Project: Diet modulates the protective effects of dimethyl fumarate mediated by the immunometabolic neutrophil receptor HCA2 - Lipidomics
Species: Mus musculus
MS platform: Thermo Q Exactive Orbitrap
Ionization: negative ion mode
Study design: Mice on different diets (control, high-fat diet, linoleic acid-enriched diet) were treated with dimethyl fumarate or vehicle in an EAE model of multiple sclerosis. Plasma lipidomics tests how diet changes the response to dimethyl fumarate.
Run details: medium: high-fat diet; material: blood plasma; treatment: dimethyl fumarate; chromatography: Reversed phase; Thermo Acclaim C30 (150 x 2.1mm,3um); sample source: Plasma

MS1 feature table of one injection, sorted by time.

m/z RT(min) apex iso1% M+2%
483.798 0.60 1.2e5 - -
1178.646 1.19 4.3e5 - -
1475.793 1.22 5.3e5 77 65
1343.715 1.22 5.3e5 52 55
510.879 1.22 5.3e5 - -
1519.821 1.22 4.9e5 72 -
1387.742 1.22 4.9e5 75 65
1607.870 1.22 4.1e5 76 60
636.826 1.22 3.3e5 - -
594.841 1.22 3.2e5 - -
1621.799 1.22 3.1e5 - -
652.801 1.22 3.1e5 - -
1651.897 1.22 2.9e5 89 -
1665.828 1.22 2.7e5 - -
1533.749 1.22 2.5e5 - -
1577.776 1.22 2.4e5 - -
1695.923 1.22 2.3e5 100 108
1489.723 1.22 2.2e5 - -
1543.778 1.22 2.0e5 - -
1753.878 1.22 1.7e5 - -
452.920 1.22 1.7e5 - -
1739.947 1.22 1.6e5 139 106
534.923 1.22 1.5e5 - -
1784.979 1.22 1.4e5 - -
500.851 1.25 6.1e5 - -
1431.768 1.25 5.6e5 65 62
1563.844 1.25 5.2e5 65 56
492.819 1.25 4.8e5 - -
1299.690 1.25 4.0e5 - -
480.793 1.25 3.6e5 - -
1255.663 1.25 3.5e5 - -
1301.690 1.25 2.1e5 - -
1522.824 1.25 2.0e5 - -
544.878 1.25 1.9e5 - -
1167.613 1.25 1.8e5 - -
578.561 1.27 5.9e5 - -
518.605 1.27 5.7e5 - -
444.673 1.27 5.2e5 - -
460.647 1.27 4.9e5 - -
364.023 1.27 4.9e5 - -
268.800 1.27 4.2e5 - -
560.590 1.27 3.6e5 - -
442.676 1.27 3.4e5 - -
374.052 1.27 3.0e5 - -
480.705 1.27 2.8e5 - -
468.679 1.27 2.7e5 - -
359.119 1.27 2.3e5 - -
1535.750 1.27 2.3e5 - -
395.096 1.32 4.9e5 - -
398.101 1.40 7.7e5 - -
418.999 1.40 6.1e5 - -
366.985 1.40 4.5e5 - -
450.118 1.40 4.1e5 - -
434.973 1.40 3.2e5 - -
428.111 1.40 2.6e5 - -
352.997 1.40 2.2e5 - -
273.073 1.44 7.8e5 - -
621.122 1.44 4.7e5 - -
269.075 1.44 3.4e5 - -
496.273 1.44 3.2e5 - -
627.138 1.44 3.0e5 - -
311.019 1.44 2.4e5 - -
348.998 1.44 2.1e5 - -
283.025 1.44 1.7e5 - -
659.071 1.44 1.4e5 - -
449.275 1.49 4.5e5 - -
347.003 1.49 4.4e5 - -
441.243 1.49 3.2e5 - -
693.084 1.49 2.6e5 - -
725.026 1.49 2.5e5 - -
674.034 1.49 1.8e5 - -
256.015 1.49 1.3e5 - -
439.247 1.54 6.2e5 - -
315.127 1.54 4.8e5 - -
283.155 1.54 3.9e5 - -
359.190 1.54 3.6e5 - -
649.120 1.54 3.6e5 - -
345.207 1.54 2.8e5 - -
321.138 1.54 2.6e5 - -
403.270 1.54 2.1e5 - -
731.037 1.54 2.1e5 - -
753.022 1.54 2.0e5 - -
715.066 1.54 1.6e5 - -
346.055 1.54 1.2e5 - -
341.999 1.58 8.0e5 - -
497.167 1.58 4.4e5 27 -
687.071 1.58 3.4e5 - -
556.325 1.58 3.0e5 - -
671.102 1.58 2.8e5 - -
305.143 1.58 2.5e5 - -
709.056 1.58 2.5e5 - -
331.191 1.58 2.4e5 - -
316.044 1.58 2.2e5 - -
979.164 1.58 2.2e5 - -
358.169 1.58 1.8e5 - -
1023.128 1.58 1.4e5 - -
1039.096 1.58 1.1e5 - -
505.317 1.58 1.1e5 - -
365.023 1.61 7.4e5 - -
309.040 1.61 3.8e5 - -
